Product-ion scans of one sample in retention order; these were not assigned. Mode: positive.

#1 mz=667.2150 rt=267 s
#1 353.099,100
#2 337.105,59
#3 354.102,20
#4 338.106,10
#5 355.105,6
#6 337.208,3

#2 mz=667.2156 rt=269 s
#1 353.099,100
#2 337.104,49
#3 354.104,20
#4 338.108,10
#5 355.104,3
#6 665.397,3

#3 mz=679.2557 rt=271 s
#1 365.135,100
#2 337.103,43
#3 366.137,16
#4 338.108,9
#5 353.102,6
#6 367.145,6
#7 367.212,4
#8 367.115,4
#9 365.190,3
#10 339.111,3
#11 107.042,3
#12 244.901,3
#13 335.181,3
#14 555.171,3
#15 600.013,2
#16 215.028,2
#17 265.831,2
#18 503.223,2
#19 365.241,2

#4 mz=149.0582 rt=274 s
#1 149.059,100
#2 105.032,24
#3 121.028,2
#4 106.038,2
#5 95.047,1
#6 140.950,1

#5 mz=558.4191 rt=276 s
#1 337.108,100
#2 558.424,59
#3 117.088,43
#4 541.398,39
#5 165.118,37
#6 521.276,34
#7 125.094,31
#8 341.001,31
#9 381.174,30
#10 291.169,29
#11 556.327,29
#12 149.061,28
#13 331.144,28
#14 445.210,28
#15 213.105,28
#16 209.154,27
#17 349.198,27
#18 175.133,26
#19 338.101,26
#20 365.031,26
#21 261.105,25
#22 355.004,25
#23 390.178,24
#24 189.164,23
#25 285.070,23
#26 422.223,23
#27 196.087,22
#28 359.245,22
#29 370.133,22
#30 492.181,22
#31 133.067,21
#32 219.142,21
#33 221.104,21
#34 371.036,21
#35 383.230,21
#36 447.747,21

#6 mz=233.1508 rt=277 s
#1 233.152,100
#2 105.033,22
#3 158.078,15
#4 179.007,14
#5 150.039,13
#6 160.069,13
#7 215.027,11
#8 209.026,11
#9 83.046,11
#10 137.024,11
#11 175.062,11
#12 209.067,10
#13 218.068,10
#14 210.188,9
#15 115.011,9
#16 207.012,9
#17 228.978,9
#18 191.057,8
#19 123.079,7

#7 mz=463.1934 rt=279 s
#1 463.195,100
#2 347.113,17
#3 348.105,4
#4 233.072,3
#5 461.310,3
#6 105.035,3
#7 149.062,3
#8 461.110,2
#9 330.652,2
#10 105.068,2
#11 212.070,2
#12 351.134,2
#13 383.188,2
#14 123.041,2
#15 203.144,2
#16 245.131,2
#17 277.082,2
#18 460.895,2
#19 180.099,2
#20 256.076,2
#21 373.718,2
#22 403.241,2
#23 165.130,2
#24 195.068,2
#25 345.152,2
#26 389.229,2
#27 442.234,2
#28 230.108,1
#29 234.193,1
#30 288.109,1
#31 311.929,1
#32 365.171,1
#33 181.093,1
#34 190.153,1
#35 302.132,1
#36 305.192,1

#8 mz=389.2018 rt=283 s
#1 266.127,100
#2 238.096,44
#3 210.066,29
#4 182.036,19
#5 219.057,16
#6 345.047,10
#7 321.121,9
#8 163.008,9
#9 140.005,9
#10 154.002,9
#11 303.114,9
#12 201.044,8
#13 265.059,8
#14 283.069,7
#15 363.066,7
#16 266.063,6
#17 247.039,6
#18 225.072,5
#19 239.099,5
#20 307.000,5
#21 190.994,5
#22 267.129,5
#23 220.060,5
#24 247.112,5
#25 223.047,5
#26 172.969,4
#27 209.001,4
#28 237.063,4
#29 221.066,4
#30 347.075,4
#31 379.178,4
#32 219.021,4
#33 191.039,4
#34 222.099,4
#35 235.029,4
#36 342.096,4

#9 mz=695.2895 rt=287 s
#1 695.281,100
#2 635.275,22
#3 169.103,9
#4 278.172,9
#5 451.044,8
#6 636.279,8
#7 693.360,7
#8 163.074,7
#9 575.238,7
#10 365.141,6
#11 177.055,6
#12 384.160,6
#13 564.239,6
#14 170.109,5
#15 383.200,5
#16 383.141,5
#17 693.455,5
#18 191.188,5
#19 494.667,5
#20 335.197,5
#21 575.932,5
#22 693.259,5
#23 578.389,4
#24 153.005,4
#25 185.094,4
#26 361.132,4
#27 227.133,4
#28 261.112,4
#29 576.243,4
#30 465.051,4
#31 489.126,4
#32 545.259,4
#33 311.110,4
#34 332.139,4
#35 351.207,4
#36 531.293,4

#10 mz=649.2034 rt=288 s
#1 337.104,100
#2 335.088,21
#3 338.109,14
#4 335.218,5
#5 336.088,4
#6 149.060,3

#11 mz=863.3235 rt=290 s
#1 177.054,100
#2 137.060,17
#3 705.400,17
#4 721.360,11
#5 211.110,10
#6 325.108,10
#7 629.325,9
#8 855.180,9
#9 394.238,9
#10 635.580,9
#11 121.057,8
#12 455.318,8
#13 339.328,8
#14 379.156,8
#15 141.088,8
#16 335.173,8
#17 361.216,8
#18 284.129,7
#19 427.116,7
#20 457.248,7
#21 577.787,7
#22 667.070,7
#23 836.974,7
#24 391.084,7
#25 675.074,7
#26 145.029,7
#27 165.125,7
#28 324.177,7
#29 467.279,7
#30 591.328,7
#31 109.062,7
#32 295.225,7
#33 325.148,7
#34 361.272,7
#35 365.082,7
#36 369.254,7

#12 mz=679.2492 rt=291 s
#1 365.136,100
#2 337.105,63
#3 366.139,34
#4 338.108,13
#5 677.343,5
#6 676.417,5
#7 335.226,3
#8 339.115,3
#9 346.090,3
#10 177.054,3
#11 339.218,3
#12 363.176,3
#13 403.039,3
#14 325.903,3
#15 351.200,3
#16 143.073,2
#17 397.904,2
#18 272.141,2
#19 560.928,2
#20 535.318,2
#21 632.708,2
#22 125.097,2
#23 205.142,2
#24 306.090,2
#25 659.944,2

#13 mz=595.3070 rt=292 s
#1 595.308,100
#2 146.058,35
#3 593.302,32
#4 308.096,19
#5 307.086,18
#6 337.102,18
#7 203.078,17
#8 163.075,16
#9 120.076,13
#10 592.410,13
#11 209.076,12
#12 360.048,11
#13 529.283,11
#14 182.151,10
#15 429.089,9
#16 432.172,9
#17 201.110,9
#18 409.212,9
#19 435.198,8
#20 593.240,8
#21 204.083,8
#22 581.887,8
#23 294.108,8
#24 351.194,8
#25 592.375,8
#26 579.309,8
#27 384.128,7
#28 283.146,7
#29 284.143,7
#30 309.097,7
#31 366.656,7
#32 125.094,7
#33 212.100,7
#34 300.140,7
#35 408.212,7
#36 327.125,6

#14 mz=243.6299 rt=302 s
#1 232.127,100
#2 215.019,81
#3 153.133,73
#4 202.175,65
#5 105.035,63
#6 185.011,58
#7 222.103,58
#8 85.063,56
#9 196.119,52
#10 110.972,50
#11 142.052,50
#12 143.076,48
#13 241.125,46
#14 91.041,44
#15 145.089,44
#16 151.144,44
#17 183.114,44
#18 170.910,38
#19 231.175,38
#20 189.039,37
#21 95.086,31

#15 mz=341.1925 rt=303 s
#1 163.074,100
#2 105.032,59
#3 341.192,44
#4 339.107,15
#5 164.077,13
#6 339.176,13
#7 321.175,7
#8 121.101,6
#9 171.128,6
#10 339.237,5
#11 149.029,5
#12 305.242,5
#13 110.104,5
#14 315.147,5
#15 167.138,4
#16 299.172,4
#17 323.209,4
#18 328.904,4
#19 145.105,4
#20 322.129,4
#21 338.885,4
#22 242.281,4
#23 81.070,4
#24 108.088,4
#25 154.141,4
#26 203.179,4
#27 316.972,4
#28 149.098,4
#29 163.038,4
#30 269.176,4
#31 100.080,3
#32 133.095,3
#33 171.101,3
#34 177.056,3
#35 222.122,3
#36 292.137,3

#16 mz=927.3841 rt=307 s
#1 927.385,100
#2 867.368,19
#3 923.010,17
#4 747.312,7
#5 807.348,7
#6 868.358,7
#7 924.023,7
#8 687.303,6
#9 117.068,5
#10 365.210,5
#11 167.087,5
#12 618.149,4
#13 207.116,4
#14 869.373,4
#15 169.103,4
#16 247.148,3
#17 507.243,3
#18 143.084,3
#19 808.334,3
#20 567.258,3
#21 157.102,3
#22 305.194,3
#23 627.283,3
#24 119.086,3
#25 181.098,3
#26 922.944,3
#27 153.089,3
#28 230.118,3
#29 628.260,3
#30 790.974,3
#31 305.172,3
#32 171.114,2
#33 818.203,2
#34 219.117,2
#35 205.106,2
#36 570.260,2

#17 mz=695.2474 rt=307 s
#1 381.131,100
#2 382.138,19
#3 337.103,18
#4 336.223,4
#5 335.224,4
#6 383.137,3
#7 208.060,3
#8 338.105,2
#9 298.749,2
#10 381.059,2
#11 229.076,2

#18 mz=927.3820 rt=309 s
#1 927.386,100
#2 867.365,19
#3 923.026,14
#4 868.369,10
#5 807.335,9
#6 808.346,7
#7 627.278,7
#8 924.017,6
#9 747.327,5
#10 129.069,5
#11 365.204,5
#12 183.114,4
#13 165.089,4
#14 193.098,4
#15 425.227,4
#16 507.230,4
#17 687.302,3
#18 131.083,3
#19 447.220,3
#20 168.094,3
#21 207.121,3
#22 305.182,3
#23 157.101,3
#24 205.100,3
#25 203.096,2
#26 227.144,2
#27 383.220,2
#28 593.512,2
#29 688.289,2
#30 195.107,2
#31 247.149,2
#32 248.138,2
#33 248.912,2
#34 628.277,2
#35 173.096,2
#36 307.173,2

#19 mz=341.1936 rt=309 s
#1 163.074,100
#2 341.193,82
#3 105.033,22
#4 339.111,6
#5 339.177,6
#6 189.100,5
#7 118.089,4
#8 158.097,4
#9 227.127,3
#10 303.026,3
#11 235.091,3
#12 271.073,3
#13 321.247,3
#14 332.058,3
#15 109.097,3
#16 215.060,3
#17 269.135,3
#18 287.198,3
#19 301.996,3
#20 281.028,3
#21 300.187,3
#22 95.084,3
#23 216.125,3
#24 226.993,3
#25 283.066,3
#26 175.077,3
#27 236.100,3
#28 295.215,3
#29 305.082,3
#30 89.063,2
#31 113.043,2
#32 144.996,2
#33 195.130,2
#34 213.049,2
#35 243.133,2
#36 255.113,2

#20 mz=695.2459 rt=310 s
#1 381.131,100
#2 337.104,30
#3 382.135,22
#4 383.133,7
#5 335.219,7
#6 338.103,4
#7 339.117,3
#8 691.359,2
#9 180.064,2
#10 395.163,2

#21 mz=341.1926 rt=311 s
#1 341.192,100
#2 163.075,76
#3 105.033,19
#4 339.106,16
#5 339.239,10
#6 285.131,9
#7 339.184,8
#8 199.052,5
#9 255.235,4
#10 323.224,4
#11 339.136,4
#12 107.083,4
#13 220.024,4
#14 137.054,4
#15 155.138,4
#16 205.086,4
#17 312.057,4
#18 323.197,4
#19 166.056,3
#20 311.056,3
#21 145.044,3
#22 151.110,3
#23 322.236,3
#24 203.060,3
#25 325.256,3
#26 81.069,3
#27 83.082,3
#28 270.099,3
#29 109.099,3
#30 149.057,3
#31 168.173,3
#32 123.046,3
#33 147.084,3
#34 165.017,3
#35 217.076,3
#36 262.106,3

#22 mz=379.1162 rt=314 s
#1 379.118,100
#2 163.074,9
#3 257.072,9
#4 327.065,6
#5 217.139,5
#6 219.138,5
#7 346.144,5
#8 180.074,4
#9 151.111,4
#10 154.932,4
#11 361.232,4
#12 95.084,4
#13 362.668,4
#14 77.036,4
#15 195.120,4
#16 296.131,4
#17 348.084,4
#18 192.122,4
#19 236.137,4
#20 265.068,4
#21 276.162,4
#22 363.325,4
#23 170.995,3
#24 175.147,3
#25 259.093,3
#26 278.113,3
#27 341.976,3
#28 134.009,3
#29 135.119,3
#30 247.094,3
#31 301.030,3
#32 317.152,3
#33 325.132,3
#34 299.260,3

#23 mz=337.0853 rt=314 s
#1 335.218,100
#2 178.997,4
#3 182.788,4
#4 284.936,4
#5 145.057,3
#6 297.057,3
#7 325.807,3
#8 326.687,3
#9 80.056,3
#10 335.131,3
#11 140.983,3
#12 260.199,2

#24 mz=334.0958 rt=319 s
#1 149.059,100
#2 334.096,26
#3 150.062,14
#4 105.032,11
#5 215.023,3
#6 197.012,3
#7 179.001,2

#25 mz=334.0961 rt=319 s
#1 149.059,100
#2 334.097,24
#3 150.063,15
#4 105.032,13
#5 197.012,3
#6 215.021,3
#7 179.001,2

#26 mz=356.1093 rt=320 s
#1 149.058,100
#2 356.110,42
#3 105.032,18
#4 197.010,5
#5 179.002,4
#6 285.065,4
#7 149.129,4
#8 311.077,4
#9 160.991,4
#10 163.149,3
#11 215.025,3
#12 133.102,3
#13 247.168,3
#14 189.161,3
#15 217.064,2
#16 81.068,2
#17 150.060,2
#18 135.114,2
#19 145.013,2

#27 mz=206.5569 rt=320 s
#1 105.031,100
#2 197.010,39
#3 195.050,25
#4 204.054,23
#5 106.039,12
#6 160.990,10
#7 165.112,8
#8 96.051,8
#9 148.085,7
#10 124.088,7
#11 178.975,6
#12 201.000,6
#13 196.118,6
#14 199.980,6
#15 176.999,5
#16 150.981,5
#17 179.001,5
#18 161.997,4
#19 195.019,4
#20 144.993,4
#21 166.091,4
#22 182.969,4

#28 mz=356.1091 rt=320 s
#1 149.059,100
#2 356.107,32
#3 105.033,22
#4 215.180,9
#5 147.115,9
#6 275.205,8
#7 121.098,7
#8 339.267,5
#9 291.226,5
#10 311.067,5
#11 203.178,4
#12 147.089,4
#13 119.083,4
#14 243.212,4
#15 285.063,4
#16 337.235,4
#17 255.219,4
#18 95.085,4
#19 201.163,4
#20 215.028,4
#21 189.159,3
#22 247.169,3
#23 337.272,3
#24 163.079,3
#25 301.215,3
#26 145.063,3
#27 187.148,3
#28 241.156,3
#29 319.274,3
#30 160.119,3
#31 195.136,3
#32 267.054,3
#33 354.074,3
#34 177.090,3
#35 236.171,3
#36 134.111,3

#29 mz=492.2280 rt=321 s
#1 334.096,100
#2 149.059,19
#3 335.098,12
#4 475.106,8
#5 105.033,7
#6 179.001,6
#7 197.011,6
#8 371.083,4
#9 215.022,4
#10 160.991,4
#11 389.089,2
#12 267.052,2

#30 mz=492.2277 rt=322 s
#1 334.097,100
#2 149.059,17
#3 335.101,12
#4 475.106,8
#5 105.033,8
#6 197.012,7
#7 179.000,6
#8 215.023,4
#9 389.089,4
#10 476.111,3
#11 267.051,3
#12 160.991,3
#13 371.081,3
#14 150.062,2
#15 336.094,2

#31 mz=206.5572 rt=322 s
#1 105.033,100
#2 179.001,48
#3 197.014,28
#4 195.049,25
#5 204.052,22
#6 160.993,21
#7 165.114,15
#8 150.981,14
#9 137.013,12
#10 105.069,8
#11 181.027,8
#12 101.043,8
#13 184.111,7
#14 149.095,7
#15 151.024,7
#16 197.988,7
#17 106.032,7
#18 108.977,7
#19 180.979,6
#20 148.087,6
#21 142.056,6
#22 124.085,6
#23 147.118,6
#24 168.995,6
#25 166.119,5
#26 104.022,5

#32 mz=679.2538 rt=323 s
#1 365.136,100
#2 337.104,48
#3 366.140,27
#4 338.109,9
#5 677.445,6
#6 367.143,6
#7 363.123,5
#8 334.093,4
#9 337.058,3

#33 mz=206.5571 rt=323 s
#1 105.033,100
#2 195.049,43
#3 179.001,25
#4 204.051,23
#5 165.115,19
#6 106.036,18
#7 124.084,16
#8 197.013,13
#9 148.082,9
#10 160.990,9
#11 168.918,8
#12 147.982,8
#13 194.016,7
#14 146.083,6
#15 99.080,6
#16 77.038,5
#17 84.957,5
#18 95.046,5
#19 150.980,5
#20 83.056,5
#21 189.060,5
#22 165.096,5
#23 186.038,5
#24 125.070,4
#25 167.089,4
#26 100.943,4

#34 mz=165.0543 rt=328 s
#1 165.052,100
#2 121.027,49
#3 154.074,11
#4 106.039,10
#5 122.063,10
#6 124.085,9
#7 106.022,6
#8 118.069,5
#9 123.073,5

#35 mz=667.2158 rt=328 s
#1 337.105,100
#2 338.108,16
#3 373.228,15
#4 339.252,10
#5 355.217,8
#6 353.097,7
#7 233.078,7
#8 374.226,3
#9 337.233,3
#10 354.099,2

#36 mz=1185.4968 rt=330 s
#1 1185.497,100
#2 1125.480,17
#3 1065.454,16
#4 1005.446,9
#5 1066.449,7
#6 825.367,6
#7 826.370,6
#8 945.409,6
#9 1126.486,6
#10 443.260,5
#11 503.281,5
#12 765.353,5
#13 1006.449,5
#14 766.357,4
#15 645.302,3
#16 946.422,3
#17 885.391,3
#18 886.391,3
#19 221.137,3
#20 193.095,3
#21 445.237,3
#22 197.130,3
#23 744.390,3
#24 325.194,3
#25 600.027,3
#26 219.113,3
#27 275.139,3
#28 623.330,3
#29 945.353,2
#30 1125.559,2
#31 279.153,2
#32 586.274,2
#33 771.492,2
#34 225.126,2
#35 1127.502,2
#36 1141.899,2

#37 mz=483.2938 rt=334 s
#1 253.141,100
#2 254.146,13
#3 465.326,12
#4 483.292,4
#5 467.365,3
#6 468.348,3
#7 481.319,3
#8 251.123,3
#9 464.746,3
#10 465.747,3
#11 481.138,3
#12 181.077,3
#13 254.115,3
#14 309.111,3
#15 369.727,3
#16 429.303,3
#17 93.068,3
#18 447.308,3
#19 89.056,2
#20 148.115,2
#21 175.121,2
#22 189.113,2
#23 306.138,2
#24 131.088,2
#25 419.315,2
#26 429.262,2
#27 105.016,2
#28 455.821,2
#29 81.029,2
#30 196.951,2

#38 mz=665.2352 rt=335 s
#1 351.120,100
#2 337.104,50
#3 352.122,21
#4 338.105,11
#5 353.128,2

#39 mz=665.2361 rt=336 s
#1 351.119,100
#2 337.104,79
#3 352.124,25
#4 338.109,18
#5 335.130,3
#6 353.129,3
#7 339.110,2
#8 337.044,2

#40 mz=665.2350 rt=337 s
#1 351.120,100
#2 337.103,79
#3 352.124,23
#4 338.109,13
#5 335.122,4
#6 339.109,3
#7 353.127,3
#8 351.060,3

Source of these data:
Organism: Homo sapiens
Instrument: maXis
Sample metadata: material: feces
Data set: Danone fermentation study
Keywords: fecal, fermentation, fermented foods
Repository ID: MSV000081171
